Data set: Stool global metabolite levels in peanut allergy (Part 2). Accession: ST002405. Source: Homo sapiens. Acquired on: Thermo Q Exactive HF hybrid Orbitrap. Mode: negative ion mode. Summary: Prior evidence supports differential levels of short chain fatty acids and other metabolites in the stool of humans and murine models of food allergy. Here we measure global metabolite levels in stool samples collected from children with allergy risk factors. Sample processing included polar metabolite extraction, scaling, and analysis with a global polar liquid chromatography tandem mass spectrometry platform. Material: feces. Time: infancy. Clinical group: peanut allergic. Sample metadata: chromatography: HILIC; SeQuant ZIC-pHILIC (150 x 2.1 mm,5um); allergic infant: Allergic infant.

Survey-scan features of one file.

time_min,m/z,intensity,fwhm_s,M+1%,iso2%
23.20,145.0501,3.9e4,61,-,-
23.22,89.0386,6.4e4,20,-,-
23.22,101.0598,5.6e4,27,-,-
23.27,122.9668,1.4e5,14,-,-
23.27,235.9042,1.1e5,270,-,-
23.27,338.8600,5.0e4,260,-,-
23.37,122.9668,1.4e5,11,-,-
23.37,89.0082,6.5e4,30,-,-
23.42,91.0389,5.3e4,33,-,-
23.42,388.8340,4.3e4,261,-,-
23.53,121.0287,1.5e5,210,6,-
23.53,122.9668,1.4e5,14,-,-
23.53,256.8905,5.4e4,282,-,-
23.55,101.0599,6.3e4,16,-,-
23.57,117.0185,4.8e4,21,-,-
23.57,105.9350,4.2e4,27,-,-
23.62,89.0383,6.0e4,20,-,-
23.74,101.0598,6.4e4,74,-,-
23.74,145.0501,4.4e4,48,-,-
23.74,105.9350,3.9e4,22,-,-
23.79,96.9590,4.1e4,37,-,-
23.83,80.0107,3.9e4,9,-,-
23.85,202.9181,4.9e4,82,-,-
23.85,161.0450,4.3e4,170,-,-
23.85,358.8562,4.2e4,179,-,-
23.87,89.0383,6.2e4,10,-,-
23.87,89.0078,4.8e4,8,-,-
23.89,285.8781,5.9e4,155,-,-
23.91,288.8867,1.6e5,294,-,-
23.91,122.9668,1.5e5,18,-,-
23.91,115.0756,9.7e4,61,5,-
23.91,114.0552,6.5e4,126,-,-
23.91,94.9631,4.4e4,8,-,-
23.94,129.0550,5.9e4,73,-,-
23.94,117.0185,5.3e4,21,-,-
23.96,252.8922,5.0e4,251,-,-
23.98,117.0549,3.9e4,31,-,-
24.00,94.9633,4.5e4,13,-,-
24.06,89.0078,5.8e4,13,-,-
24.09,95.9791,7.3e4,176,-,-
24.13,117.0184,4.4e4,5,-,-
24.15,131.0707,7.9e4,103,-,-
24.18,91.0388,6.7e4,74,-,-
24.22,89.0084,6.5e4,49,-,-
24.37,117.0185,4.6e4,31,-,-
24.52,89.0381,5.5e4,12,-,-
24.52,105.9350,4.0e4,12,-,-
24.54,143.1071,1.4e5,21,-,-
24.63,87.0077,6.0e4,415,-,-
24.63,80.0107,4.0e4,26,-,-
24.65,129.0550,4.8e4,17,-,-
24.65,94.9631,4.1e4,35,-,-
24.67,89.0084,6.6e4,33,-,-
24.71,89.0389,6.0e4,7,-,-
24.80,101.0234,5.8e4,109,-,-
24.80,117.0185,4.9e4,48,-,-
24.94,89.0384,6.8e4,17,-,-
24.96,128.0346,4.0e4,30,-,-
24.98,341.8684,7.0e4,78,-,-
24.98,89.0080,6.9e4,16,-,-
25.02,134.9604,2.3e5,419,-,-
25.02,94.9631,4.6e4,19,-,-
25.11,89.0081,7.0e4,9,-,-
25.15,89.0382,7.0e4,10,-,-
25.19,92.0206,7.1e4,310,-,-
25.19,80.0107,6.9e4,30,-,-
25.21,129.0550,4.9e4,19,-,-
25.24,94.9632,4.4e4,9,-,-
25.24,93.0178,4.2e4,20,-,-
25.26,394.8508,1.3e5,307,-,-
25.26,101.0598,6.4e4,40,-,-
25.28,114.0552,5.6e4,10,-,-
25.30,361.8646,5.3e4,70,-,-
25.30,117.0184,4.0e4,23,-,-
25.32,89.0082,7.2e4,18,-,-
25.32,129.0549,4.6e4,11,-,-
25.32,100.9661,4.6e4,21,-,-
25.32,98.0237,4.1e4,30,-,-
25.32,94.9628,4.0e4,15,-,-
25.34,434.8434,4.7e4,96,-,-
25.34,101.0234,4.3e4,23,-,-
25.37,105.9350,4.1e4,32,-,-
25.37,103.0391,3.9e4,31,-,-
25.48,121.0287,1.7e5,281,-,-
25.48,101.0598,6.7e4,17,-,-
25.48,151.0394,4.2e4,66,-,-
25.50,91.0389,6.8e4,58,-,-
25.50,94.9631,4.6e4,14,-,-
25.52,129.0550,5.4e4,33,-,-
25.54,92.0205,6.2e4,8,-,-
25.56,89.0387,7.3e4,26,-,-
25.62,117.0185,5.1e4,17,-,-
25.65,89.0079,6.9e4,9,-,-
25.65,101.0024,3.9e4,10,-,-
25.67,114.0552,5.3e4,25,-,-
25.67,101.0234,4.6e4,21,-,-
25.73,89.0382,6.9e4,6,-,-
25.75,500.8152,5.9e4,65,-,-
25.75,101.0235,5.0e4,6,-,-
25.75,92.0333,3.9e4,37,-,-
25.80,364.8730,9.6e4,71,-,-
25.80,92.0205,6.6e4,17,-,-
25.82,114.0552,5.9e4,18,-,-
25.82,447.8327,4.5e4,63,-,-
25.82,94.9630,4.4e4,15,-,-
25.84,414.8469,4.4e4,72,-,-
25.84,117.0548,3.9e4,19,-,-
25.86,89.0381,6.3e4,5,-,-
25.86,101.0598,5.7e4,38,-,-
25.88,95.9791,6.2e4,38,-,-
25.88,100.9659,5.0e4,10,-,-
25.90,397.8590,9.1e4,64,-,-
25.92,291.8950,1.9e5,65,5,-
25.92,311.8913,9.4e4,65,-,-
25.92,101.0029,5.3e4,5,-,-
25.92,89.0077,4.4e4,6,-,-
25.92,467.8287,4.3e4,63,-,-
25.99,91.0389,6.2e4,32,-,-
25.99,94.9629,4.8e4,24,-,-
25.99,101.0233,4.6e4,17,-,-
25.99,93.0178,4.0e4,15,-,-
26.03,92.0205,6.3e4,22,-,-
26.03,238.9127,5.5e4,70,-,-
26.03,84.9896,4.8e4,36,-,-
26.05,344.8770,1.5e5,68,-,-
26.05,417.8553,6.6e4,43,-,-
26.05,450.8412,6.2e4,65,-,-
26.07,115.0756,9.2e4,98,-,-
26.07,89.0387,7.7e4,13,-,-
26.07,117.0183,4.9e4,29,-,-
26.07,258.9090,4.7e4,68,-,-
26.10,166.0537,6.9e4,10,-,-
26.12,101.0233,4.8e4,7,-,-
26.12,503.8234,4.0e4,61,-,-
26.14,101.0026,9.0e4,9,-,-
26.14,103.0391,4.2e4,26,-,-
26.21,131.0706,9.2e4,43,-,-
26.21,93.0003,8.0e4,368,-,-
26.21,115.0391,4.3e4,11,-,-
26.21,117.0548,4.3e4,27,-,-
26.23,115.0755,8.4e4,5,-,-
26.23,150.9618,4.4e4,7,-,-
26.25,171.1385,7.8e4,64,-,-
26.25,101.9797,6.0e4,29,-,-
26.28,166.0538,7.7e4,11,-,-
26.28,185.9706,4.5e4,24,-,-
26.30,101.0026,1.6e5,10,-,-
26.30,145.9782,8.2e4,37,-,-
26.30,92.0205,6.5e4,23,-,-
26.32,685.7737,4.7e4,29,-,-
26.32,105.9350,4.5e4,12,-,-
26.32,128.0346,4.4e4,33,-,-
26.34,114.0552,6.7e4,24,-,-
26.34,129.0550,5.8e4,32,-,-
26.34,188.8929,4.7e4,10,-,-
26.34,683.4391,4.4e4,9,-,-
26.34,162.9226,4.2e4,19,-,-
26.36,367.8815,2.0e5,38,-,-
26.36,100.9665,1.8e5,5,-,-
26.36,144.9435,7.8e4,5,-,-
26.36,166.9963,7.6e4,9,-,-
26.36,89.0084,7.4e4,8,-,-
26.36,122.9916,7.1e4,13,-,-
26.36,100.0007,7.0e4,17,-,-
26.36,166.9184,7.0e4,9,-,-
26.36,122.9423,6.9e4,9,-,-
26.36,101.9880,6.1e4,23,-,-
26.36,162.9976,5.0e4,13,-,-
26.36,95.9792,5.0e4,10,-,-
26.36,190.9429,5.0e4,21,-,-
26.36,101.0598,4.8e4,13,-,-
26.36,738.7569,3.9e4,14,-,-
26.38,268.9243,1.1e5,18,-,-
26.38,145.0066,9.2e4,11,-,-
26.38,824.7249,9.0e4,38,-,-
26.38,484.8505,8.8e4,40,-,-
26.38,146.9790,6.5e4,14,-,-
26.38,151.0394,6.4e4,41,-,-
26.38,336.8945,5.5e4,33,-,-
26.38,168.9724,4.5e4,20,-,-
26.40,347.8855,2.8e5,40,-,-
26.40,356.9039,1.7e5,21,-,-
26.40,124.0008,1.5e5,24,-,-
26.40,300.3495,1.3e5,6,-,-
26.40,250.9396,1.3e5,21,-,-
26.40,440.8603,1.2e5,37,-,-
26.40,190.9544,8.9e4,21,-,-
26.40,665.7786,6.7e4,16,-,-
26.40,102.9888,5.6e4,25,-,-
26.40,200.9567,5.5e4,27,-,-
26.40,128.0345,4.7e4,51,-,-
26.40,632.7921,4.3e4,12,-,-
26.42,145.9829,2.4e5,23,4,-
26.42,84.9896,1.5e5,37,-,-
26.42,440.8862,6.4e4,25,-,-
26.42,559.8142,5.3e4,33,-,-
26.42,200.9325,4.2e4,49,-,-
26.47,228.9573,1.4e5,23,-,-
26.47,930.6890,4.4e4,25,-,-
26.47,164.0711,3.9e4,67,-,-
26.49,612.7964,1.5e5,38,-,-
26.49,312.9142,1.3e5,20,-,-
26.49,506.8318,1.1e5,42,-,-
26.49,150.9618,9.9e4,23,-,-
26.49,378.8858,9.1e4,28,-,-
26.49,189.9422,8.8e4,19,-,-
26.49,115.0756,8.1e4,20,-,-
26.49,131.0706,8.0e4,34,-,-
26.49,101.9799,6.6e4,27,-,-
26.49,95.9791,5.6e4,15,-,-
26.49,199.1698,5.2e4,69,-,-
26.49,389.8767,5.0e4,30,-,-
26.49,546.8249,4.3e4,44,-,-
26.51,100.9660,1.8e5,11,-,-
26.51,101.0030,8.6e4,6,-,-
26.51,144.9426,8.3e4,11,-,-
26.51,166.9172,7.7e4,11,-,-
26.51,718.7608,7.4e4,32,-,-
26.51,122.9416,7.2e4,11,-,-
26.51,101.0598,6.5e4,14,-,-
26.51,101.9881,5.9e4,16,-,-
26.51,188.8913,5.7e4,18,-,-
26.51,105.9350,5.4e4,18,-,-
26.51,162.9214,5.0e4,18,-,-
26.53,556.8055,4.3e4,26,-,-
26.53,101.0232,4.2e4,16,-,-
26.55,122.9918,5.9e4,11,-,-
26.55,233.1546,4.3e4,103,-,-
26.57,101.0029,1.7e5,8,-,-
26.57,145.0057,8.6e4,18,-,-
26.57,89.0383,8.3e4,18,-,-
26.57,168.9725,4.0e4,11,-,-
26.61,90.0267,8.8e4,11,-,-
26.61,117.0185,4.7e4,25,-,-
26.63,124.0009,7.5e4,12,-,-
26.63,91.0389,6.4e4,19,-,-
26.65,89.0080,8.3e4,13,-,-
26.65,101.9799,5.9e4,15,-,-
26.65,89.0390,5.0e4,5,-,-
26.72,114.0551,5.3e4,20,-,-
26.72,145.0500,4.1e4,32,-,-
26.74,93.0003,9.1e4,81,-,-
26.74,87.0077,5.4e4,24,-,-
26.74,101.0598,5.1e4,17,-,-
26.76,103.0391,4.2e4,44,-,-
26.76,93.0178,4.1e4,41,-,-
26.76,115.0392,3.9e4,39,-,-
26.78,344.8770,1.1e5,42,8,-
26.78,95.9791,5.2e4,14,-,-
26.78,258.9091,4.9e4,41,-,-
26.80,101.0234,3.9e4,19,-,-
26.82,94.9628,4.0e4,19,-,-
26.85,311.8913,8.6e4,44,-,-
26.89,100.9666,6.4e4,14,-,-
26.89,95.9791,5.6e4,5,-,-
26.89,101.9799,4.2e4,14,-,-
26.93,100.9658,4.5e4,8,-,-
26.97,93.0179,4.5e4,24,-,-
27.02,394.8507,1.0e5,38,-,-
27.02,361.8648,4.2e4,29,-,-
27.04,95.9791,6.0e4,23,-,-
27.04,87.0077,5.9e4,100,-,-
27.04,101.0234,5.0e4,13,-,-
27.06,288.8866,1.1e5,33,-,-
27.06,255.9006,6.2e4,31,-,-
27.06,500.8152,5.4e4,35,-,-
27.06,120.9715,4.7e4,19,-,-
27.06,101.0597,4.5e4,13,-,-
27.08,92.0206,6.9e4,112,-,-
27.08,94.9632,4.5e4,42,-,-
27.10,114.0552,5.4e4,38,-,-
27.13,89.0084,7.3e4,23,-,-
27.15,341.8685,5.7e4,32,-,-
27.19,89.0381,5.2e4,8,-,-
27.21,101.0598,6.2e4,13,-,-
27.21,308.8828,5.6e4,33,-,-
27.24,166.0537,8.1e4,73,-,-
27.24,235.9044,5.7e4,27,-,-
27.28,131.0707,6.1e4,20,-,-
27.30,89.0382,5.6e4,8,-,-
27.30,93.0179,4.3e4,24,-,-
27.34,89.0080,6.5e4,7,-,-
27.43,244.9056,5.4e4,16,-,-
27.46,101.0598,5.6e4,17,-,-
27.48,101.0234,5.2e4,33,-,-
27.50,204.9128,2.1e5,20,-,-
27.50,89.0084,7.7e4,16,-,-
27.50,118.9568,7.0e4,7,-,-
27.50,238.8886,5.6e4,76,-,-
27.50,95.9791,5.3e4,34,-,-
27.50,94.9626,4.3e4,11,-,-
27.59,260.8796,5.0e4,63,-,-
27.61,87.0440,9.3e4,29,-,-
27.61,91.0389,7.3e4,65,-,-
27.61,95.9792,5.2e4,38,-,-
27.61,162.9393,5.2e4,59,-,-
27.64,145.0500,3.9e4,42,-,-
27.66,89.0385,7.8e4,6,-,-
27.68,131.0707,6.5e4,22,-,-
27.68,114.0551,6.3e4,11,-,-
27.68,129.0550,5.7e4,79,-,-
27.68,115.0393,3.9e4,44,-,-
27.73,116.9352,1.1e5,12,-,-
27.75,300.3509,7.9e4,9,-,-
27.75,100.9634,5.4e4,16,-,-
27.75,216.9065,4.9e4,30,-,-
27.75,182.9098,4.6e4,7,-,-
27.75,101.0233,4.5e4,16,-,-
27.79,116.9810,1.5e5,8,-,-
27.79,116.9364,9.8e4,5,-,-
27.79,244.9316,7.0e4,38,-,-
27.79,140.0043,5.4e4,18,-,-
27.79,159.9649,5.3e4,24,-,-
27.79,300.3483,5.0e4,21,-,-
27.79,93.0178,4.2e4,27,-,-
27.79,198.9563,3.9e4,19,-,-
27.79,194.9487,3.9e4,32,-,-
27.82,320.8434,1.9e5,27,-,-
27.82,282.8876,1.5e5,26,-,-
27.82,242.8948,1.4e5,19,-,-
27.82,292.8277,1.2e5,20,-,-
27.82,100.9637,1.1e5,22,-,-
27.82,129.0550,7.5e4,20,-,-
27.82,74.9667,5.8e4,16,-,-
27.82,111.0191,4.0e4,22,-,-
27.84,216.9155,3.1e5,22,-,-
27.84,141.9730,2.2e5,26,-,-
27.84,436.7735,1.5e5,20,-,-
27.84,276.8536,1.4e5,25,-,-
27.84,156.9129,1.3e5,24,-,-
27.84,119.0008,1.3e5,21,-,-
27.84,338.8154,1.2e5,20,-,-
27.84,222.8850,1.1e5,30,-,-
27.84,114.0551,5.8e4,15,-,-
27.84,322.8415,5.1e4,19,-,-
27.84,101.0599,5.0e4,13,-,-
27.84,115.0392,4.7e4,36,-,-
27.84,400.8155,4.6e4,19,-,-
27.84,151.0394,4.2e4,63,-,-
27.84,218.9136,3.9e4,24,-,-
27.86,398.8177,1.5e5,22,-,-
27.86,300.8596,1.1e5,19,-,-
27.86,254.8714,7.0e4,20,-,-
27.86,131.0707,5.8e4,24,-,-
27.86,182.9098,5.5e4,18,-,-
27.86,161.9569,3.9e4,33,-,-
27.88,93.0003,6.6e4,16,-,-
27.88,140.0053,4.0e4,10,-,-
27.90,116.9817,1.6e5,14,-,-
27.90,160.9860,1.5e5,23,-,-
27.90,140.9782,8.2e4,18,-,-
27.92,116.9357,1.6e5,8,-,-
27.92,177.9309,1.3e5,23,-,-
27.92,360.8619,1.1e5,19,-,-
27.92,119.0009,1.1e5,16,-,-
27.92,374.7731,6.4e4,20,-,-
27.92,336.8081,5.4e4,27,-,-
27.92,382.8438,5.3e4,27,-,-
27.92,438.7718,5.1e4,19,-,-
27.92,117.9540,4.5e4,27,-,-
27.92,123.9799,4.4e4,22,-,-
27.94,254.8626,1.7e5,31,-,-
27.94,160.9118,1.5e5,23,-,-
27.94,144.9538,1.1e5,28,-,-
27.94,358.7993,7.7e4,27,-,-
27.94,74.9667,6.4e4,8,-,-
27.94,139.9448,5.6e4,27,-,-
27.94,100.9639,5.5e4,9,-,-
27.94,198.8539,4.5e4,23,-,-
27.94,294.8258,4.3e4,15,-,-
27.94,183.9648,4.2e4,28,-,-
27.94,95.9675,3.9e4,28,-,-
27.96,200.9414,1.7e5,36,-,-
27.96,420.7996,8.1e4,30,-,-
27.96,156.9426,6.2e4,11,-,-
27.96,184.9289,6.1e4,35,-,-
27.96,101.0234,5.6e4,25,-,-
27.96,114.0552,5.5e4,29,-,-
27.96,140.9389,4.7e4,13,-,-
27.96,161.9564,4.0e4,23,-,-
27.96,120.9715,3.9e4,15,-,-
27.99,160.9845,1.0e5,12,-,-
27.99,116.9807,1.0e5,14,-,-
27.99,96.9687,8.4e4,7,-,-
27.99,89.0381,6.1e4,28,-,-
28.01,101.0597,6.1e4,11,-,-
28.01,161.9441,5.8e4,34,-,-
28.03,97.9828,8.7e4,11,-,-
28.03,145.0500,5.2e4,23,-,-
28.03,117.9540,4.9e4,15,-,-
28.05,140.9782,5.3e4,12,-,-
28.07,162.9530,7.5e4,10,-,-
28.09,116.9357,1.3e5,10,-,-
28.09,89.0081,8.5e4,34,-,-
28.11,164.0711,4.4e4,49,-,-
28.15,131.0707,6.1e4,49,-,-
28.15,94.9628,3.9e4,23,-,-
28.17,116.9359,7.5e4,13,-,-
28.17,117.0185,4.3e4,42,-,-
28.21,101.0235,4.6e4,19,-,-
